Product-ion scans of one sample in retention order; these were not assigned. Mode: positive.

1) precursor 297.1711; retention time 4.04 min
[
(297.1719 100%)
(125.0777 19%)
(105.0715 18%)
(173.1347 17%)
(277.1552 16%)
(136.0727 15%)
(126.0933 15%)
(225.1342 15%)
(123.1131 12%)
(279.1682 12%)
(216.1056 12%)
(159.1232 11%)
(271.1519 11%)
(196.0416 11%)
(282.6958 11%)
(95.0512 11%)
(181.1850 11%)
(226.2090 11%)
]

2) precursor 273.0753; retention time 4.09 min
[
(273.0739 100%)
(179.0339 19%)
(123.0480 12%)
(255.0680 8%)
(149.0597 8%)
(241.1268 6%)
(159.1245 6%)
(107.0511 6%)
(227.0733 6%)
(242.1628 5%)
(257.1900 5%)
(148.0777 5%)
(211.1223 5%)
(151.0384 5%)
(239.0720 5%)
(230.1041 4%)
(124.0449 4%)
(135.0414 4%)
]

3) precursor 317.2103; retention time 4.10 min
[
(317.2078 100%)
(271.2063 36%)
(215.1809 18%)
(184.0817 18%)
(175.1144 17%)
(89.1121 15%)
(149.0962 15%)
(155.0685 15%)
(175.1546 15%)
(189.1273 15%)
(301.1471 15%)
(243.2137 15%)
(297.2457 15%)
(251.1860 14%)
(311.2013 14%)
(194.1233 13%)
(210.0300 13%)
(272.1388 13%)
]

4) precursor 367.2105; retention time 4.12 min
[
(367.2083 100%)
(350.1956 25%)
(365.1945 25%)
(149.1008 24%)
(319.1839 23%)
(341.8158 22%)
(175.1115 20%)
(307.1743 19%)
(363.0092 19%)
(365.1638 19%)
(147.1142 18%)
(365.2378 18%)
(161.0968 18%)
(200.1008 16%)
(212.1203 15%)
(307.1944 15%)
(350.6760 15%)
(348.1819 15%)
]

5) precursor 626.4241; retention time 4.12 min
[
(626.4260 100%)
(199.1837 21%)
(513.3390 19%)
(136.0756 17%)
(216.1357 14%)
(624.3030 12%)
(350.1566 12%)
(217.1374 10%)
(298.2113 10%)
(86.0938 9%)
(624.3563 9%)
(380.1864 9%)
(305.1534 8%)
(166.0877 8%)
(227.1788 8%)
(341.1497 8%)
(498.2355 8%)
(623.3947 8%)
]

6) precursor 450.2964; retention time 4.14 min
[
(450.2990 100%)
(156.0742 17%)
(448.2702 14%)
(110.0704 13%)
(120.0837 10%)
(405.2902 10%)
(180.1012 10%)
(184.0721 9%)
(431.3203 9%)
(269.1924 8%)
(382.7279 8%)
(404.2939 8%)
(157.1046 8%)
(396.2967 7%)
(271.1179 6%)
(151.0667 6%)
(140.0658 6%)
(416.2054 6%)
]

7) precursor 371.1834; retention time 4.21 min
[
(371.1826 100%)
(369.2278 30%)
(353.1702 28%)
(353.2469 24%)
(247.1714 22%)
(354.1758 22%)
(333.2062 21%)
(133.1014 20%)
(147.1157 20%)
(354.2600 19%)
(294.0209 15%)
(141.1140 14%)
(120.0804 13%)
(121.0978 13%)
(179.0230 12%)
(351.1934 12%)
(166.0917 12%)
(185.1303 12%)
]

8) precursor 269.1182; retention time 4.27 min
[
(269.1206 100%)
(215.0733 30%)
(175.0716 25%)
(114.0492 17%)
(247.1645 14%)
(169.0590 12%)
(267.1952 12%)
(222.1236 12%)
(119.0755 11%)
(241.1339 11%)
(176.0788 11%)
(218.0813 11%)
(197.0559 11%)
(236.1764 11%)
(165.0550 10%)
(176.1107 10%)
(184.0976 10%)
(243.2175 10%)
]

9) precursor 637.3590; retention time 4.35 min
[
(591.3204 100%)
(637.3577 94%)
(387.1907 51%)
(466.2335 45%)
(635.3389 38%)
(513.2830 32%)
(589.3039 29%)
(592.3251 29%)
(512.2725 27%)
(359.1640 27%)
(299.1420 25%)
(467.2388 18%)
(388.1957 14%)
(510.2527 12%)
(590.3104 10%)
(358.1541 9%)
(511.2712 8%)
(484.2518 7%)
]

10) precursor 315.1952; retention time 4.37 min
[
(209.1355 100%)
(167.0826 59%)
(297.1828 45%)
(251.1756 45%)
(198.1357 34%)
(260.1340 28%)
(192.1014 25%)
(313.1501 24%)
(299.2321 23%)
(313.0812 23%)
(126.0955 19%)
(232.1134 19%)
(210.1258 19%)
(309.1644 19%)
(287.2130 18%)
(235.0863 18%)
(176.9522 17%)
(124.0870 17%)
]

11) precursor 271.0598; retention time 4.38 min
[
(271.0596 100%)
(269.0396 16%)
(173.0560 12%)
(121.0260 10%)
(153.0198 9%)
(198.0579 9%)
(225.0982 7%)
(269.1502 6%)
(157.0667 6%)
(196.0638 6%)
(129.8859 6%)
(171.0660 6%)
(195.0651 6%)
(164.0742 5%)
(192.0995 5%)
(261.1230 5%)
(261.1668 5%)
(219.1098 5%)
]

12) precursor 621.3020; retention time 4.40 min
[
(97.0275 100%)
(621.3004 48%)
(213.0158 47%)
(373.2717 33%)
(355.2615 25%)
(374.2752 16%)
(356.2618 10%)
(195.0014 8%)
(603.2916 7%)
(98.0319 7%)
(575.2845 5%)
(161.1331 4%)
(505.3281 4%)
(490.2314 4%)
(159.1215 4%)
(357.2700 4%)
(373.2057 4%)
(618.3466 4%)
]

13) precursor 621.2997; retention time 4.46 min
[
(97.0272 100%)
(355.2657 64%)
(621.3006 61%)
(213.0152 46%)
(373.2739 38%)
(603.2902 31%)
(575.2995 26%)
(164.0705 25%)
(476.2392 23%)
(619.2758 23%)
(619.3460 21%)
(98.0334 19%)
(301.1526 18%)
(195.0014 17%)
(184.0676 17%)
(269.9359 15%)
(540.0140 15%)
(343.2728 15%)
]

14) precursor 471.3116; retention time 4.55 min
[
(453.2957 100%)
(355.2625 91%)
(469.1155 86%)
(159.1152 82%)
(211.1497 78%)
(389.2852 70%)
(303.0493 69%)
(453.2331 69%)
(469.2328 66%)
(158.1162 64%)
(301.1557 58%)
(433.3340 55%)
(201.1663 51%)
(223.1344 49%)
(373.2695 47%)
(212.0974 46%)
(213.1480 46%)
(304.0566 45%)
]

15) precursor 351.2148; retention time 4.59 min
[
(351.2121 100%)
(349.1973 32%)
(159.1138 25%)
(99.0785 17%)
(331.1542 17%)
(349.1555 16%)
(155.0910 16%)
(199.1782 16%)
(167.1275 15%)
(249.1361 15%)
(289.1305 15%)
(193.1637 15%)
(322.1827 15%)
(339.0924 15%)
(207.1082 14%)
(286.1891 14%)
(310.0346 14%)
(330.1590 14%)
]

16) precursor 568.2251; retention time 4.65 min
[
(545.2087 100%)
(527.1983 56%)
(411.2212 48%)
(447.2408 27%)
(429.2301 24%)
(546.2098 23%)
(528.2034 20%)
(509.1921 16%)
(547.2142 14%)
(393.2145 14%)
(412.2168 8%)
(465.2459 8%)
(448.2443 7%)
(413.2285 6%)
(529.2033 5%)
(394.2162 4%)
(568.2232 4%)
(543.1911 4%)
]

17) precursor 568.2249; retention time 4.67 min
[
(545.2075 100%)
(527.1982 61%)
(411.2202 30%)
(429.2288 26%)
(546.2055 21%)
(528.2049 13%)
(393.2083 13%)
(447.2416 12%)
(547.1985 9%)
(509.1989 9%)
(430.2358 8%)
(465.2486 8%)
(448.2430 6%)
(394.2130 5%)
(412.2267 4%)
(373.2794 4%)
(529.1853 4%)
(413.2123 3%)
]

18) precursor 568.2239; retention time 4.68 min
[
(545.2064 100%)
(527.1989 65%)
(411.2218 51%)
(429.2318 41%)
(447.2449 29%)
(393.2086 24%)
(528.1999 20%)
(465.2505 17%)
(546.2119 17%)
(509.1891 15%)
(547.2113 12%)
(430.2367 11%)
(412.2245 10%)
(529.1931 7%)
(491.1823 6%)
(549.1978 6%)
(527.1483 5%)
(568.2260 5%)
]

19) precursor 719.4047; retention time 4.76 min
[
(373.2738 100%)
(355.2634 99%)
(356.2658 30%)
(374.2778 24%)
(391.2815 22%)
(392.2855 12%)
(231.1590 8%)
(245.1538 7%)
(185.1553 7%)
(373.2036 6%)
(159.1176 6%)
(337.2565 6%)
(254.2033 5%)
(353.2379 5%)
(616.3016 4%)
(715.8245 4%)
(213.1477 4%)
(181.1253 4%)
]

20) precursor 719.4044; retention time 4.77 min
[
(373.2726 100%)
(355.2634 73%)
(356.2697 24%)
(374.2742 19%)
(391.2842 14%)
(245.1525 9%)
(231.1607 8%)
(313.2251 8%)
(473.2573 7%)
(154.0504 6%)
(185.1321 6%)
(337.2574 5%)
(135.1154 5%)
(355.2271 5%)
(489.3083 5%)
(147.1275 5%)
(183.1226 5%)
(426.7039 5%)
]

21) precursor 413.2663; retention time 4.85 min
[
(413.2615 100%)
(411.2473 25%)
(236.9958 14%)
(302.1460 14%)
(133.1013 14%)
(191.1869 12%)
(379.2159 12%)
(378.2527 11%)
(353.2113 11%)
(166.1563 11%)
(291.1703 11%)
(377.2939 10%)
(403.6840 10%)
(112.0418 10%)
(292.1301 10%)
(130.0792 9%)
(158.0816 9%)
(280.1729 9%)
]

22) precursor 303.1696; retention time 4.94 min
[
(303.1669 100%)
(243.1506 69%)
(148.0773 26%)
(224.1220 21%)
(215.1148 18%)
(301.0994 17%)
(242.1350 17%)
(273.1581 16%)
(167.0714 15%)
(166.0867 14%)
(201.1082 14%)
(124.0755 14%)
(287.1572 14%)
(249.1826 13%)
(217.1410 11%)
(163.1150 11%)
(123.1182 10%)
(199.1403 10%)
]

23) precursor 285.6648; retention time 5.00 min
[
(224.1256 100%)
(272.1557 78%)
(260.1457 78%)
(242.1360 71%)
(251.1404 69%)
(263.1541 56%)
(215.1196 50%)
(233.1290 49%)
(274.1539 37%)
(265.1451 22%)
(105.0699 18%)
(206.1188 16%)
(133.0996 16%)
(217.0567 14%)
(192.1090 14%)
(265.1206 14%)
(203.0596 13%)
(236.1364 13%)
]

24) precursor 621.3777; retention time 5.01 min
[
(213.0916 100%)
(214.0921 13%)
(213.0567 6%)
(167.0876 5%)
(373.2724 5%)
(135.0450 4%)
(609.3207 4%)
(462.2587 4%)
(132.1046 3%)
(156.0782 3%)
(394.9777 3%)
(208.1158 3%)
(289.0954 3%)
(602.2942 3%)
(605.2908 3%)
(619.3163 3%)
(621.3770 3%)
(119.0925 3%)
]

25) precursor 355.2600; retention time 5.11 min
[
(353.2444 100%)
(145.1010 92%)
(121.1019 87%)
(159.1204 81%)
(201.1663 73%)
(195.1412 61%)
(271.1715 60%)
(125.1012 58%)
(312.1969 53%)
(183.1191 52%)
(133.1010 51%)
(135.1138 49%)
(157.0965 49%)
(266.1711 49%)
(193.1273 44%)
(217.0821 44%)
(245.1759 44%)
(306.1608 44%)
]

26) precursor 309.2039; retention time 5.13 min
[
(309.2016 100%)
(279.1549 15%)
(118.0878 12%)
(243.1795 10%)
(227.1014 10%)
(257.1145 9%)
(234.1201 9%)
(110.0596 8%)
(126.0036 8%)
(235.1584 8%)
(243.1409 8%)
(285.1648 8%)
(299.1639 8%)
(173.0958 8%)
(177.1720 8%)
(108.0882 7%)
(281.1210 7%)
(97.0636 7%)
]

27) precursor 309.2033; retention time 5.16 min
[
(309.2018 100%)
(307.2204 14%)
(147.1148 14%)
(135.1154 13%)
(267.1445 11%)
(124.0769 8%)
(149.0571 7%)
(180.0062 7%)
(262.1863 7%)
(140.1443 7%)
(141.1650 7%)
(214.1296 7%)
(222.0509 7%)
(115.0799 6%)
(277.1157 6%)
(283.1825 6%)
(275.1968 6%)
(95.0501 6%)
]

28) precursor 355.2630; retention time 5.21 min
[
(355.2606 100%)
(159.1169 16%)
(337.2643 13%)
(161.1345 11%)
(353.2271 10%)
(211.1514 10%)
(263.2367 9%)
(297.1721 9%)
(123.1142 8%)
(81.0676 8%)
(157.0987 8%)
(255.2078 8%)
(339.2854 8%)
(189.1628 7%)
(179.0306 7%)
(181.0810 7%)
(127.8580 7%)
(336.2640 7%)
]

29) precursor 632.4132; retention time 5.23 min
[
(632.4114 100%)
(432.1858 37%)
(447.2443 33%)
(629.3827 28%)
(315.1211 24%)
(520.2493 17%)
(508.2404 17%)
(227.1151 16%)
(352.9421 16%)
(159.1183 16%)
(302.9898 16%)
(429.2206 16%)
(429.2617 16%)
(616.3457 16%)
(185.1226 15%)
(220.1425 15%)
(540.1011 15%)
(606.4090 15%)
]

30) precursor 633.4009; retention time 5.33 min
[
(439.3624 100%)
(191.1789 72%)
(203.1814 58%)
(440.3674 33%)
(249.1833 33%)
(631.3746 19%)
(185.1337 14%)
(631.3336 14%)
(119.0853 13%)
(590.2415 13%)
(630.3439 13%)
(343.1517 12%)
(201.1612 12%)
(189.1657 12%)
(204.1846 12%)
(164.0738 12%)
(505.2640 11%)
(275.1448 11%)
]

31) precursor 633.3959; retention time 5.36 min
[
(439.3563 100%)
(191.1791 51%)
(249.1902 27%)
(189.1664 23%)
(440.3558 19%)
(177.0558 18%)
(631.3979 18%)
(631.4205 18%)
(441.3652 18%)
(235.1335 15%)
(616.3702 15%)
(494.2365 14%)
(123.1145 14%)
(460.1810 13%)
(589.2736 13%)
(590.3152 13%)
(203.1789 13%)
(394.6963 12%)
]

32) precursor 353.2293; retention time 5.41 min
[
(353.2281 100%)
(351.2043 17%)
(335.2119 12%)
(263.2421 11%)
(137.1335 11%)
(269.1799 10%)
(333.2041 10%)
(123.1190 9%)
(249.1286 8%)
(283.1118 8%)
(203.2365 8%)
(243.1435 8%)
(345.7255 8%)
(116.0692 8%)
(95.0856 7%)
(131.0570 7%)
(187.9879 7%)
(232.1475 7%)
]

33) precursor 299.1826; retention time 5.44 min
[
(299.1833 100%)
(283.1684 63%)
(225.1365 38%)
(271.0576 38%)
(109.0991 36%)
(268.1448 29%)
(254.0919 28%)
(261.1161 26%)
(297.0343 26%)
(81.0650 25%)
(85.1013 25%)
(266.1490 25%)
(161.0969 24%)
(211.1238 24%)
(215.1678 23%)
(297.2036 23%)
(209.1566 22%)
(243.0541 22%)
]

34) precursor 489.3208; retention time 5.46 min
[
(489.3252 100%)
(487.3334 33%)
(133.1005 31%)
(185.1338 28%)
(201.1653 26%)
(189.1279 22%)
(451.2877 21%)
(471.3116 21%)
(425.3020 21%)
(453.2977 20%)
(161.1337 19%)
(175.1476 19%)
(145.0990 16%)
(469.3000 16%)
(189.1602 15%)
(441.3349 14%)
(159.1183 14%)
(187.1495 14%)
]

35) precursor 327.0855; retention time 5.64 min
[
(327.0872 100%)
(312.0600 29%)
(313.0724 10%)
(298.1266 8%)
(283.0527 7%)
(314.1722 7%)
(303.1663 7%)
(287.1289 6%)
(181.0123 5%)
(303.6750 5%)
(180.0052 5%)
(198.1004 5%)
(119.8607 5%)
(257.1498 4%)
(130.0839 4%)
(143.1104 4%)
(325.1893 4%)
(279.2281 4%)
]

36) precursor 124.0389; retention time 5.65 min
[
(124.0385 100%)
(124.0854 44%)
(123.0916 12%)
(123.0421 9%)
]

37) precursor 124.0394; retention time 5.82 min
[
(124.0381 100%)
(80.0081 7%)
]

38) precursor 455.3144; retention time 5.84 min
[
(455.3198 100%)
(439.3185 61%)
(203.1428 54%)
(438.3130 49%)
(177.1626 40%)
(453.2874 38%)
(439.3603 36%)
(409.3322 34%)
(437.3085 32%)
(427.3187 31%)
(147.1174 31%)
(437.2915 31%)
(453.2332 31%)
(187.1489 29%)
(229.1918 29%)
(189.1618 28%)
(255.2269 27%)
(275.1692 27%)
]

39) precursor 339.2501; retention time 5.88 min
[
(339.2461 100%)
(265.1467 32%)
(283.1333 24%)
(337.1856 22%)
(314.1673 20%)
(337.2491 19%)
(191.1274 17%)
(326.1397 16%)
(256.1449 16%)
(316.1873 15%)
(185.1306 14%)
(304.1673 14%)
(311.1673 14%)
(152.0027 13%)
(306.6750 13%)
(165.0908 13%)
(182.0778 13%)
(83.0863 12%)
]

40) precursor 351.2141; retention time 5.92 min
[
(351.2158 100%)
(320.1709 15%)
(256.1554 15%)
(202.0668 11%)
(215.1230 11%)
(221.1494 11%)
(161.1348 10%)
(300.1009 10%)
(139.1094 10%)
(172.0589 10%)
(183.0802 9%)
(347.2583 9%)
(332.6942 9%)
(301.1787 8%)
(332.6557 8%)
(337.6936 8%)
(133.1001 8%)
(141.0932 8%)
]

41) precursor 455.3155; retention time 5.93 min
[
(455.3182 100%)
(439.3297 45%)
(177.1662 40%)
(437.3112 34%)
(189.1628 29%)
(175.1496 28%)
(247.1571 27%)
(161.1330 27%)
(201.1552 23%)
(423.2682 21%)
(173.1292 21%)
(409.3143 18%)
(191.1469 17%)
(140.0705 16%)
(411.3266 16%)
(137.0681 16%)
(252.1796 16%)
(373.2513 16%)
]

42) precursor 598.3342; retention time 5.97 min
[
(208.0611 100%)
(162.0547 43%)
(209.0639 18%)
(190.0491 16%)
(180.1027 15%)
(565.3008 12%)
(598.3311 11%)
(355.2612 10%)
(575.2878 7%)
(596.2985 6%)
(547.2939 6%)
(595.3444 6%)
(163.0545 6%)
(303.1742 5%)
(576.2872 5%)
(181.1077 5%)
(391.3406 5%)
(305.1883 5%)
]

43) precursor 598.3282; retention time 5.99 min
[
(208.0587 100%)
(162.0564 45%)
(190.0495 25%)
(575.2891 21%)
(180.1013 18%)
(598.3318 17%)
(340.2847 14%)
(355.2599 13%)
(303.1736 10%)
(593.3109 9%)
(304.1624 8%)
(565.2975 8%)
(209.0668 7%)
(595.4218 7%)
(163.0585 7%)
(329.1077 7%)
(181.1195 6%)
(547.2877 6%)
]

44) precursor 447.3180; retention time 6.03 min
[
(447.3192 100%)
(271.2012 14%)
(445.2959 11%)
(289.2143 10%)
(269.1866 9%)
(251.1774 7%)
(416.2378 7%)
(431.3169 6%)
(287.1483 6%)
(427.3153 6%)
(85.0623 6%)
(157.1030 5%)
(395.2908 5%)
(83.8886 5%)
(145.0997 5%)
(173.1321 5%)
(97.1030 5%)
(119.0823 5%)
]

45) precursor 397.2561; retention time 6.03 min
[
(397.2591 100%)
(147.1171 17%)
(395.3033 13%)
(84.0805 11%)
(136.9185 11%)
(93.0672 10%)
(318.2252 10%)
(112.0274 10%)
(167.0739 10%)
(352.2079 10%)
(381.1617 10%)
(394.6687 10%)
(198.0600 10%)
(380.1381 9%)
(290.2096 9%)
(389.2515 9%)
(395.2252 8%)
(184.0741 8%)
]

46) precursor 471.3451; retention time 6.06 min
[
(471.3401 100%)
(217.1593 44%)
(149.1330 43%)
(453.3356 40%)
(203.1779 38%)
(185.1293 36%)
(173.1323 34%)
(95.0835 33%)
(407.3254 31%)
(259.1731 30%)
(161.1014 28%)
(177.1655 28%)
(109.0998 25%)
(469.3010 24%)
(201.1628 24%)
(469.2503 24%)
(187.1473 23%)
(121.1019 23%)
]

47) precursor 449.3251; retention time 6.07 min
[
(447.3115 100%)
(449.3200 55%)
(271.2079 47%)
(447.2718 36%)
(413.3057 31%)
(395.2913 25%)
(431.3168 21%)
(289.2175 21%)
(183.1207 19%)
(169.1028 18%)
(211.1449 18%)
(150.0321 16%)
(371.2113 15%)
(253.1980 14%)
(85.0633 12%)
(147.1186 12%)
(157.0986 12%)
(432.2421 12%)
]

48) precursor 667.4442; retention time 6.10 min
[
(371.2087 100%)
(667.4466 77%)
(353.1995 43%)
(372.2133 16%)
(335.1896 15%)
(369.1923 13%)
(354.1894 10%)
(664.3833 8%)
(339.1776 7%)
(304.0917 7%)
(498.2564 7%)
(662.4119 7%)
(259.1171 6%)
(351.2184 6%)
(545.8375 6%)
(231.0915 6%)
(495.6811 6%)
(628.3185 6%)
]

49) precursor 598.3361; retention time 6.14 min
[
(208.0613 100%)
(162.0564 61%)
(190.0504 27%)
(575.2921 14%)
(209.0603 10%)
(355.2641 8%)
(576.2863 6%)
(598.3288 5%)
(373.2681 5%)
(337.2560 5%)
(566.3130 4%)
(81.0693 4%)
(191.0513 4%)
(595.3267 4%)
(547.2960 4%)
(529.2831 3%)
(577.3033 3%)
(477.2586 3%)
]

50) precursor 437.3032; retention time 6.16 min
[
(437.3082 100%)
(203.1779 36%)
(135.1161 33%)
(175.1498 27%)
(133.1019 26%)
(189.1671 23%)
(149.1328 21%)
(420.3087 21%)
(147.1219 18%)
(143.0833 18%)
(419.3000 18%)
(119.0855 17%)
(95.0847 16%)
(204.1861 16%)
(163.1503 15%)
(124.0389 15%)
(415.2979 15%)
(221.1982 14%)
]

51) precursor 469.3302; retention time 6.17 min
[
(469.3253 100%)
(455.3218 43%)
(133.1024 37%)
(277.1776 25%)
(145.0998 25%)
(193.1601 25%)
(163.1467 25%)
(191.1818 25%)
(203.1770 25%)
(467.2752 24%)
(451.3218 24%)
(185.1313 22%)
(189.1240 22%)
(283.1718 21%)
(189.1633 21%)
(159.1253 20%)
(175.1475 20%)
(272.1789 19%)
]

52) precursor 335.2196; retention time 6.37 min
[
(335.2221 100%)
(333.2022 15%)
(119.0867 12%)
(98.1047 9%)
(125.0238 9%)
(312.1304 9%)
(303.6966 8%)
(309.1660 8%)
(216.1645 8%)
(253.1514 8%)
(291.1480 8%)
(325.2362 8%)
(282.9992 7%)
(192.0811 7%)
(318.7291 7%)
(131.0885 7%)
(139.1100 7%)
(157.0542 7%)
]

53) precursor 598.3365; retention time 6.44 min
[
(208.0605 100%)
(162.0548 70%)
(355.2615 33%)
(356.2617 17%)
(190.0510 15%)
(336.2610 12%)
(580.3209 11%)
(598.3410 10%)
(209.0640 9%)
(529.3269 8%)
(595.3332 7%)
(335.2582 6%)
(596.3312 6%)
(577.3422 5%)
(163.0565 5%)
(316.1521 5%)
(575.3298 5%)
(575.2448 4%)
]

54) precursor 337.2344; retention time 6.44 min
[
(337.2354 100%)
(265.1578 15%)
(335.2243 15%)
(268.1677 13%)
(317.1399 13%)
(249.1289 12%)
(173.1383 11%)
(241.1368 10%)
(306.7372 10%)
(274.1692 9%)
(328.0948 9%)
(271.1988 9%)
(312.2198 9%)
(97.9918 8%)
(320.2505 8%)
(173.0328 8%)
(283.1687 8%)
(149.0121 8%)
]

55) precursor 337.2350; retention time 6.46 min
[
(337.2324 100%)
(335.2173 53%)
(286.1783 17%)
(187.1507 12%)
(125.1038 12%)
(298.1565 12%)
(177.0915 12%)
(107.0466 11%)
(239.1514 11%)
(256.0763 11%)
(84.0787 11%)
(195.1081 11%)
(124.1160 10%)
(261.2213 10%)
(275.1735 10%)
(318.6577 10%)
(245.1063 10%)
(106.0350 10%)
]

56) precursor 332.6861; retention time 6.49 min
[
(249.1496 100%)
(262.1396 90%)
(271.1441 88%)
(280.1536 46%)
(312.1757 37%)
(227.1568 36%)
(309.6690 30%)
(240.1458 29%)
(321.1785 25%)
(247.1670 23%)
(322.1742 23%)
(266.1556 22%)
(187.1575 21%)
(258.1629 21%)
(189.1617 20%)
(205.0877 20%)
(289.1577 20%)
(281.1531 18%)
]

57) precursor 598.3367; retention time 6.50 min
[
(208.0595 100%)
(162.0554 35%)
(355.2665 30%)
(190.0508 17%)
(209.0654 9%)
(299.2572 9%)
(146.0630 6%)
(356.2674 6%)
(529.3126 6%)
(580.3185 5%)
(336.1508 4%)
(571.3091 4%)
(566.3112 4%)
(373.2706 4%)
(163.0550 3%)
(581.3165 3%)
(337.2560 3%)
(215.1465 3%)
]

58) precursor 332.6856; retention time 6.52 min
[
(240.1492 100%)
(249.1499 90%)
(262.1408 85%)
(289.1578 81%)
(271.1444 72%)
(258.1548 58%)
(271.3352 56%)
(279.1316 55%)
(199.1289 54%)
(247.1710 52%)
(163.1516 50%)
(280.1556 49%)
(218.1588 48%)
(280.1227 46%)
(190.1093 45%)
(202.1012 39%)
(257.1610 38%)
(301.1302 38%)
]

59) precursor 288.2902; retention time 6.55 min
[
(288.2935 100%)
(270.2818 38%)
(177.1617 17%)
(262.2986 14%)
(119.0833 14%)
(268.2651 12%)
(191.1095 12%)
(199.9999 11%)
(139.0303 11%)
(271.3047 11%)
(226.2487 10%)
(245.0840 10%)
(81.0696 9%)
(226.0759 9%)
(213.1644 9%)
(267.1654 9%)
(274.7896 9%)
(147.1104 8%)
]

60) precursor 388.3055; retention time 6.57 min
[
(388.3058 100%)
(132.0628 30%)
(324.2851 25%)
(180.0921 20%)
(122.0650 17%)
(289.1430 16%)
(287.0736 15%)
(359.0887 15%)
(327.0270 15%)
(86.0586 14%)
(181.8490 14%)
(339.1455 14%)
(340.1526 13%)
(346.3146 13%)
(368.6767 13%)
(285.1833 13%)
(255.2127 12%)
(250.1572 11%)
]

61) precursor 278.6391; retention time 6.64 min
[
(227.1166 100%)
(111.0798 81%)
(260.1167 79%)
(125.0000 72%)
(149.0101 67%)
(128.0687 65%)
(194.0512 65%)
(221.0825 65%)
(198.9616 63%)
(204.0677 60%)
(139.0350 58%)
(184.0714 56%)
(257.1435 54%)
(259.0900 54%)
(259.1675 54%)
(188.9233 51%)
(177.1545 49%)
(258.0418 49%)
]

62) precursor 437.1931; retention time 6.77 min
[
(299.2579 100%)
(437.1935 30%)
(300.2641 8%)
(189.1636 6%)
(191.1801 6%)
(205.1958 5%)
(159.1172 5%)
(135.1166 5%)
(413.0171 4%)
(81.0693 4%)
(203.1774 4%)
(109.0991 3%)
(243.2299 3%)
(121.0986 3%)
(93.0701 3%)
]

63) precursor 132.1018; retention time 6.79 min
[
(132.1001 100%)
(86.0969 64%)
(120.0222 6%)
(118.9361 5%)
]

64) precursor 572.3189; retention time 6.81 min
[
(299.2595 100%)
(572.3171 99%)
(518.2836 52%)
(158.0809 33%)
(176.0917 28%)
(570.3055 19%)
(220.0329 18%)
(294.0708 15%)
(300.2567 14%)
(569.2549 14%)
(536.3012 10%)
(570.3491 10%)
(500.2837 9%)
(554.3079 9%)
(110.0632 8%)
(570.6636 8%)
(311.1733 7%)
(518.2192 6%)
]

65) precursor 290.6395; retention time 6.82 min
[
(180.9593 100%)
(240.1292 80%)
(104.1034 75%)
(278.1573 73%)
(216.9793 69%)
(131.0853 67%)
(174.0433 61%)
(257.1089 59%)
(228.9724 55%)
(271.2906 55%)
(119.0845 53%)
(199.9681 53%)
(155.0612 51%)
(184.0840 51%)
(159.1140 47%)
(257.1915 45%)
(229.1156 43%)
(105.1095 41%)
]

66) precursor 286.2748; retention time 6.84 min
[
(286.2761 100%)
(268.2631 20%)
(249.1677 15%)
(256.2667 14%)
(150.0667 13%)
(82.0731 12%)
(246.1421 12%)
(247.1153 12%)
(218.9844 11%)
(180.1735 10%)
(201.1196 9%)
(281.1466 9%)
(95.0847 8%)
(257.2384 8%)
(135.1146 8%)
(191.0389 8%)
(284.3022 8%)
(270.9914 7%)
]

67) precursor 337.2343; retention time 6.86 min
[
(337.2329 100%)
(335.2141 26%)
(81.0700 26%)
(243.0170 24%)
(321.1778 21%)
(238.1623 21%)
(176.0760 16%)
(306.1417 15%)
(190.0941 12%)
(201.1428 12%)
(334.3824 12%)
(91.0552 12%)
(285.6853 12%)
(306.1693 12%)
(319.0984 11%)
(178.1232 11%)
(154.0966 10%)
(261.2124 10%)
]

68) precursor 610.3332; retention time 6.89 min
[
(337.2722 100%)
(610.3362 61%)
(338.2744 22%)
(220.0366 18%)
(274.0667 13%)
(556.3046 11%)
(158.0804 9%)
(557.3114 5%)
(340.2852 4%)
(238.0451 4%)
(592.3253 4%)
(176.0957 3%)
(339.2834 3%)
]

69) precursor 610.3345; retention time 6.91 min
[
(337.2733 100%)
(610.3351 52%)
(274.0686 17%)
(338.2780 13%)
(556.3041 13%)
(220.0371 10%)
(176.0927 5%)
(478.2963 5%)
(574.3127 4%)
(158.0846 4%)
(557.3148 4%)
]

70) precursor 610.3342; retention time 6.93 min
[
(337.2736 100%)
(610.3351 82%)
(274.0696 27%)
(338.2766 26%)
(556.3043 19%)
(220.0366 12%)
(574.3165 6%)
(557.3046 6%)
(592.3266 5%)
(158.0801 5%)
(339.2807 4%)
(176.0936 3%)
]

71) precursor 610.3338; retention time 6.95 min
[
(337.2739 100%)
(610.3345 78%)
(274.0681 18%)
(338.2783 18%)
(556.3016 17%)
(220.0363 12%)
(574.3149 10%)
(557.3054 5%)
(592.3303 4%)
(122.0601 4%)
(339.2823 3%)
]

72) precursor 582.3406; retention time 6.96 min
[
(192.0662 100%)
(146.0621 33%)
(355.2600 30%)
(174.0565 16%)
(356.2711 12%)
(147.0648 10%)
(337.2631 8%)
(128.0491 7%)
(245.1532 6%)
(175.0592 6%)
(579.3057 6%)
(546.3260 5%)
(191.1141 4%)
(374.2670 4%)
(121.1020 4%)
(261.1847 4%)
(492.2182 3%)
(367.1994 3%)
]

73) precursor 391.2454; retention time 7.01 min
[
(391.2421 100%)
(389.2557 7%)
(371.4388 5%)
(318.2471 5%)
(339.1282 4%)
(351.9080 4%)
(167.0755 4%)
(352.2644 4%)
(170.0974 4%)
(209.0960 4%)
(295.2561 4%)
(167.0336 4%)
(138.0649 3%)
(136.9315 3%)
(263.1164 3%)
(315.2625 3%)
(359.1836 3%)
(245.1532 3%)
]

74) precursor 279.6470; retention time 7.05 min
[
(240.0979 100%)
(184.0725 55%)
(136.9322 28%)
(181.0265 26%)
(104.1056 25%)
(81.0682 22%)
(124.9993 18%)
(86.0978 17%)
(271.1461 14%)
(258.9418 13%)
(149.0137 12%)
(244.0249 11%)
(268.1897 11%)
(228.9830 10%)
(239.0935 10%)
(118.9232 9%)
(141.1342 9%)
(167.0799 9%)
]

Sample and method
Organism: Mus musculus
Acquired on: maXis
Preparation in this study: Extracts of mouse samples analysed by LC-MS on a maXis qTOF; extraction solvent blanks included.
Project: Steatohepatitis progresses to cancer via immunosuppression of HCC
